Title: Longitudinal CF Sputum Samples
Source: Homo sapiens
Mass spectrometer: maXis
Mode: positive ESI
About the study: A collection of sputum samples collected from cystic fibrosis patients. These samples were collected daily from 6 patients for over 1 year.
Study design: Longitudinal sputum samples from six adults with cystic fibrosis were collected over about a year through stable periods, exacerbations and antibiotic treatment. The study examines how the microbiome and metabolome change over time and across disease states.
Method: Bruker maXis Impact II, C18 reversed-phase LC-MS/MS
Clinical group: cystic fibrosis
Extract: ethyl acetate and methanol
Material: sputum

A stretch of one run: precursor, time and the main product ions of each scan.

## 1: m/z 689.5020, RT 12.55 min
strong (>30%): 689.5065
medium (5-30%): 184.0774 399.1386 437.3096 551.4922 560.4983 577.3768 578.3827 579.3846 686.5708

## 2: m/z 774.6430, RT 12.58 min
strong (>30%): 184.0751
medium (5-30%): 81.0775 164.0124 185.0877 609.5249 631.5077 711.5381 772.5385 772.6122 774.6338

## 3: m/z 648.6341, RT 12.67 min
strong (>30%): 264.2688
medium (5-30%): 149.1038 159.1211 185.0779 252.2738 254.2765 265.2670 282.2814 630.6138 631.6199

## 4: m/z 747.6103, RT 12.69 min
strong (>30%): 184.0751
medium (5-30%): 107.0913 120.9715 185.0764 605.5507 609.5231 703.4659 704.4747 707.4983
weak (<5%): 705.4922

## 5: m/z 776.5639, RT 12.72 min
strong (>30%): 184.0767
medium (5-30%): 146.9798 185.0814 186.0813 239.1824 361.2689 385.2733 731.4888 773.5387 774.5414

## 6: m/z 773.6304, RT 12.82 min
strong (>30%): 184.0751
medium (5-30%): 164.0096 387.2848 631.4926 729.4894 731.4955
weak (<5%): 185.0843 195.0016 361.2855 631.5439

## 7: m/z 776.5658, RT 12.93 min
strong (>30%): 164.0105 184.0752
medium (5-30%): 146.9857 595.4586 729.4850 730.4871 731.4979 773.5660 774.5381 774.6104

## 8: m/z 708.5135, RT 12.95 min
strong (>30%): 184.0720 495.2617 551.3264 552.3326 607.3926 608.3935 663.4549 664.4529
medium (5-30%): 496.2643 609.3884

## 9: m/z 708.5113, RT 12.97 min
strong (>30%): 495.2649 551.3283 552.3323 607.3893 608.3945 663.4531 664.4562
medium (5-30%): 439.2055 496.2680 553.3333

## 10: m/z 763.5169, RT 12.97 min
strong (>30%): 101.0750 184.0749
medium (5-30%): 100.1341 102.0797 102.1289 125.0017 291.1627 706.4822 760.6197 761.5765

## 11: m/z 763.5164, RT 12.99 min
strong (>30%): 101.0743 184.0746
medium (5-30%): 100.1165 101.1024 101.1314 102.0760 164.0100 577.5054 608.3837 705.4840

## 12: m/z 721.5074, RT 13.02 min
strong (>30%): 184.0728
medium (5-30%): 361.2690 364.2597 495.2622 551.3220 552.3292 607.3969 663.4505 681.4677 685.4373

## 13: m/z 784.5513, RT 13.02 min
strong (>30%): 124.0892 184.0745
medium (5-30%): 122.0998 125.0860
weak (<5%): 104.1084 137.1152 185.0733 551.3558 601.5031 664.4461

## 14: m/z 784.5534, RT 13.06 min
strong (>30%): 184.0742
medium (5-30%): 122.1007 123.0954 124.0896 125.0821 146.9810
weak (<5%): 339.2878 577.5452 664.4454 782.5582

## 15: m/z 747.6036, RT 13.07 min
strong (>30%): 164.0090 184.0743
medium (5-30%): 185.0803 203.1782 361.2711 605.4841 605.5488 703.4625 704.4694 707.4938

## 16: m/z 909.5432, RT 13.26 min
strong (>30%): 184.0745 283.0190 629.5446 909.5384
medium (5-30%): 627.5253 628.5363 630.5466 631.5594 649.5082 907.5176

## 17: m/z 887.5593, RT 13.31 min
strong (>30%): 184.0758 283.0159 341.3046 627.5325 629.5477 887.5579
medium (5-30%): 185.0795 285.0244 628.5373 885.5460

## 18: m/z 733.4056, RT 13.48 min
strong (>30%): 184.0723 339.2888 589.5532 590.5706 591.5674 731.3752 733.4070
medium (5-30%): 120.0848 542.7712 730.5635

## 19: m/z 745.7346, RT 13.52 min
strong (>30%): 184.0737
medium (5-30%): 110.0718 120.0829 129.1031 136.0781 603.5272 605.5472 606.5513 720.1436 729.8995

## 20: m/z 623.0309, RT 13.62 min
strong (>30%): 455.9833 539.9991 558.0148 623.0262
medium (5-30%): 207.1118 381.2577 406.9097 477.9805 603.0390 614.3421

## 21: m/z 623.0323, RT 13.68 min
strong (>30%): 260.9984 289.9404 303.1460 457.9830 474.7379 540.0079 541.0012 558.0148 623.0230
medium (5-30%): 288.9997
